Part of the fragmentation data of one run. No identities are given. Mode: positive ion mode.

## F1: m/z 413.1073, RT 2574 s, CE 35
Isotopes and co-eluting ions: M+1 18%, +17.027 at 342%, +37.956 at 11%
187.8424 0.08
233.0665 0.22
251.1590 0.34
278.0891 0.10
283.8327 0.10
291.2155 0.06
301.6886 0.24
366.3081 0.13
367.2026 0.25
368.7403 0.18
369.4107 0.10
378.2285 0.16
384.2277 0.06
385.0831 0.18
395.2618 1.00
397.7279 0.09
398.4181 0.13
404.7873 0.07

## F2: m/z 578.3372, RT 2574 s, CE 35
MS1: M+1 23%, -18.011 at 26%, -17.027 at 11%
543.1274 0.10
561.1564 1.00

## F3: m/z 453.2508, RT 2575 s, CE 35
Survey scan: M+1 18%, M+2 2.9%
146.9681 1.00
190.9644 0.74
235.0077 0.37
278.9451 0.23
290.9886 0.08
325.0457 0.04
366.8069 0.06
409.1985 0.03
410.9846 0.18
435.1934 0.16

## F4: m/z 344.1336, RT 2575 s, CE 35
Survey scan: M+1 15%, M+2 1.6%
159.1228 0.08
223.1454 0.88
238.1979 0.09
254.3211 0.15
275.0837 0.07
282.0947 0.05
283.1799 0.05
283.9137 0.08
302.2684 0.05
305.9243 0.08
308.2495 0.12
317.2579 0.07
325.3798 0.33
326.1706 1.00
327.0080 0.07
329.2386 0.28
330.1905 0.22

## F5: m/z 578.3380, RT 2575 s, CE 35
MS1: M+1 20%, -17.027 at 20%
543.1016 0.10
561.1572 1.00

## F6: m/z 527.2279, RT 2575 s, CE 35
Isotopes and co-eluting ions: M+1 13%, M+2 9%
333.0674 0.07
335.1581 0.21
509.2815 1.00
510.5269 0.03

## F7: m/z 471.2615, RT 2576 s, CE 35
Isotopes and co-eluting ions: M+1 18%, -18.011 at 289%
183.0880 0.12
222.8965 0.15
265.1696 0.11
303.1682 0.25
309.2577 0.38
329.9335 0.10
361.2664 0.09
367.1018 0.09
384.2680 0.09
407.1127 0.09
413.0500 0.27
427.2752 1.00
435.0666 0.15
439.3754 0.24
443.1960 0.09
444.1476 0.16
452.7365 0.30
453.3604 0.36

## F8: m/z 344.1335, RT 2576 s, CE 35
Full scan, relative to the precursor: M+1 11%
192.0915 0.10
199.1432 0.10
204.0529 0.17
223.2395 1.00
227.0198 0.15
256.0952 0.10
269.2226 0.23
269.9803 0.16
284.3488 0.14
285.2614 0.13
298.1801 0.24
300.2117 0.10
306.9006 0.12
316.1494 0.26
321.8096 0.15
324.9695 0.17
326.1121 0.49
329.3358 0.26

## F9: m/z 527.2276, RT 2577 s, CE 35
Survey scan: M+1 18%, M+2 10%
333.2084 0.05
335.1844 0.20
365.1794 0.04
508.8118 0.10
509.4141 1.00
510.2188 0.07

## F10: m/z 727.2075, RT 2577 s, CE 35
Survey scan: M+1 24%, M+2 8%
271.0630 1.00
403.2451 0.05
433.0795 0.77
565.0950 0.73
709.2032 0.07

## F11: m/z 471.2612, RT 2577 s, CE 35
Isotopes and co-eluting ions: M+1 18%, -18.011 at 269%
144.8921 0.07
263.2794 0.07
265.1956 0.21
266.0304 0.10
303.1376 0.36
309.1352 0.19
313.2914 0.07
347.2222 0.06
348.3885 0.06
371.0845 0.07
383.2508 0.06
425.3743 0.07
427.2887 0.53
439.2373 0.14
444.3719 0.14
453.3377 1.00
456.3763 0.08
462.7834 0.06

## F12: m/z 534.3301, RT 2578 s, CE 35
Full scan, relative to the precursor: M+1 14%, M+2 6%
191.0062 0.18
235.0530 0.11
278.8877 0.08
411.0208 0.11
453.0317 1.00

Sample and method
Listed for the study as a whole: Petroselinum crispum, blank sample
Instrument: LTQ-FT (Thermo Fisher Scientific)
Sample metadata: cultivar: Paramount; tissue: shoot; treatment: greenhouse grown
Project: LC-MS analysis of parsley
Repository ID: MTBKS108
